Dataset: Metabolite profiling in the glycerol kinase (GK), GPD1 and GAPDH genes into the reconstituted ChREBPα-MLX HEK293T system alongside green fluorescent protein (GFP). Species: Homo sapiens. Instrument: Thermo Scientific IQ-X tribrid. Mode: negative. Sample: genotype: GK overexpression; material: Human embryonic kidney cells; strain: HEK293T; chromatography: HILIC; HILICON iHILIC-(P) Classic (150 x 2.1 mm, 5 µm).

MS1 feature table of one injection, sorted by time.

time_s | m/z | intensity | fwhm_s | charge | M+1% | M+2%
360 | 216.099 | 1.4e5 | 9 | 1 | 9 | -
360 | 187.061 | 6.4e4 | 11 | - | - | -
360 | 336.898 | 3.7e4 | 8 | - | - | -
360 | 291.065 | 2.7e4 | 11 | - | - | -
360 | 314.905 | 2.6e4 | 11 | - | - | -
360 | 440.144 | 2.1e4 | 14 | - | - | -
360 | 266.950 | 1.5e4 | 6 | - | - | -
360 | 724.325 | 1.4e4 | 11 | - | - | -
362 | 450.173 | 4.4e4 | 9 | 1 | 22 | -
362 | 378.097 | 4.0e4 | 9 | - | - | -
362 | 143.071 | 3.9e4 | 15 | - | - | -
362 | 217.108 | 2.8e4 | 16 | - | - | -
362 | 259.075 | 2.7e4 | 18 | - | - | -
362 | 356.146 | 2.5e4 | 6 | - | - | -
362 | 330.167 | 1.7e4 | 12 | - | - | -
362 | 413.204 | 1.3e4 | 9 | - | - | -
363 | 175.072 | 1.6e5 | 10 | - | - | -
363 | 361.007 | 6.3e4 | 7 | - | - | -
363 | 315.131 | 4.0e4 | 6 | - | - | -
363 | 201.124 | 3.5e4 | 7 | - | - | -
363 | 228.087 | 2.4e4 | 9 | - | - | -
363 | 224.093 | 2.3e4 | 13 | - | - | -
363 | 254.103 | 2.1e4 | 13 | - | - | -
363 | 548.203 | 1.6e4 | 6 | - | - | -
365 | 293.114 | 8.0e4 | 7 | - | - | -
365 | 502.215 | 6.6e4 | 6 | - | - | -
365 | 249.055 | 5.7e4 | 7 | - | - | -
365 | 319.097 | 5.7e4 | 9 | - | - | -
365 | 199.055 | 3.1e4 | 7 | - | - | -
365 | 265.093 | 2.3e4 | 6 | - | - | -
365 | 331.984 | 2.2e4 | 12 | - | - | -
365 | 277.032 | 2.1e4 | 7 | - | - | -
365 | 220.082 | 2.0e4 | 10 | - | - | -
366 | 126.031 | 1.4e5 | 7 | - | - | -
366 | 238.039 | 7.2e4 | 10 | - | - | -
366 | 78.986 | 5.5e4 | 7 | - | - | -
366 | 303.120 | 5.3e4 | 9 | 1 | 26 | -
366 | 277.086 | 4.1e4 | 12 | - | - | -
366 | 114.020 | 2.7e4 | 25 | - | - | -
366 | 353.048 | 2.6e4 | 16 | - | - | -
366 | 386.114 | 1.3e4 | 6 | - | - | -
368 | 134.865 | 2.2e5 | 17 | - | - | -
368 | 218.103 | 1.9e5 | 13 | 1 | 8 | -
368 | 81.046 | 1.5e5 | 7 | - | - | -
368 | 125.036 | 1.4e5 | 7 | - | - | -
368 | 237.124 | 1.2e5 | 24 | 1 | 18 | -
368 | 260.089 | 1.0e5 | 9 | - | - | -
368 | 272.036 | 1.0e5 | 7 | - | - | -
368 | 169.834 | 9.9e4 | 7 | - | - | -
368 | 88.040 | 9.8e4 | 13 | - | - | -
368 | 167.837 | 9.1e4 | 9 | - | - | -
368 | 160.842 | 8.6e4 | 6 | - | - | -
368 | 130.957 | 7.4e4 | 11 | - | - | -
368 | 246.080 | 6.8e4 | 7 | - | - | -
368 | 162.839 | 6.6e4 | 14 | - | - | -
368 | 197.808 | 6.5e4 | 6 | - | - | -
368 | 217.083 | 6.4e4 | 9 | - | - | -
368 | 171.831 | 6.2e4 | 7 | - | - | -
368 | 135.895 | 4.9e4 | 13 | - | - | -
368 | 190.072 | 4.9e4 | 13 | - | - | -
368 | 110.061 | 4.5e4 | 7 | - | - | -
368 | 229.108 | 4.1e4 | 13 | - | - | -
368 | 337.086 | 3.8e4 | 7 | - | - | -
368 | 274.033 | 3.5e4 | 7 | - | - | -
368 | 221.012 | 3.4e4 | 7 | - | - | -
368 | 148.991 | 3.3e4 | 6 | - | - | -
368 | 195.811 | 3.2e4 | 9 | - | - | -
368 | 327.181 | 3.0e4 | 18 | - | - | -
368 | 201.077 | 2.9e4 | 7 | - | - | -
368 | 317.081 | 2.8e4 | 9 | - | - | -
368 | 164.836 | 2.6e4 | 9 | - | - | -
368 | 309.170 | 2.6e4 | 18 | - | - | -
368 | 290.070 | 2.5e4 | 6 | - | - | -
368 | 140.072 | 2.4e4 | 13 | - | - | -
368 | 152.030 | 2.2e4 | 10 | - | - | -
368 | 187.019 | 2.2e4 | 4 | - | - | -
368 | 168.103 | 2.0e4 | 12 | - | - | -
368 | 184.098 | 1.6e4 | 12 | - | - | -
368 | 231.051 | 1.4e4 | 4 | - | - | -
368 | 244.119 | 1.4e4 | 6 | - | - | -
369 | 297.004 | 2.1e5 | 7 | - | - | -
369 | 302.105 | 1.7e5 | 9 | 1 | 21 | -
369 | 289.086 | 1.6e5 | 7 | - | - | -
369 | 206.067 | 1.5e5 | 7 | - | - | -
369 | 338.082 | 1.3e5 | 9 | 1 | 16 | 32
369 | 147.030 | 1.0e5 | 13 | - | - | -
369 | 215.055 | 9.3e4 | 11 | - | - | -
369 | 136.863 | 9.2e4 | 17 | - | - | -
369 | 274.999 | 8.5e4 | 6 | - | - | -
369 | 295.007 | 8.3e4 | 6 | - | - | -
369 | 126.998 | 8.3e4 | 16 | - | - | -
369 | 305.081 | 6.8e4 | 7 | - | - | -
369 | 158.046 | 6.3e4 | 10 | - | - | -
369 | 279.099 | 6.2e4 | 13 | - | - | -
369 | 232.083 | 6.1e4 | 9 | - | - | -
369 | 256.989 | 5.5e4 | 6 | - | - | -
369 | 239.023 | 5.4e4 | 6 | - | - | -
369 | 87.045 | 5.3e4 | 13 | - | - | -
369 | 112.040 | 5.0e4 | 16 | - | - | -
369 | 225.088 | 4.3e4 | 7 | - | - | -
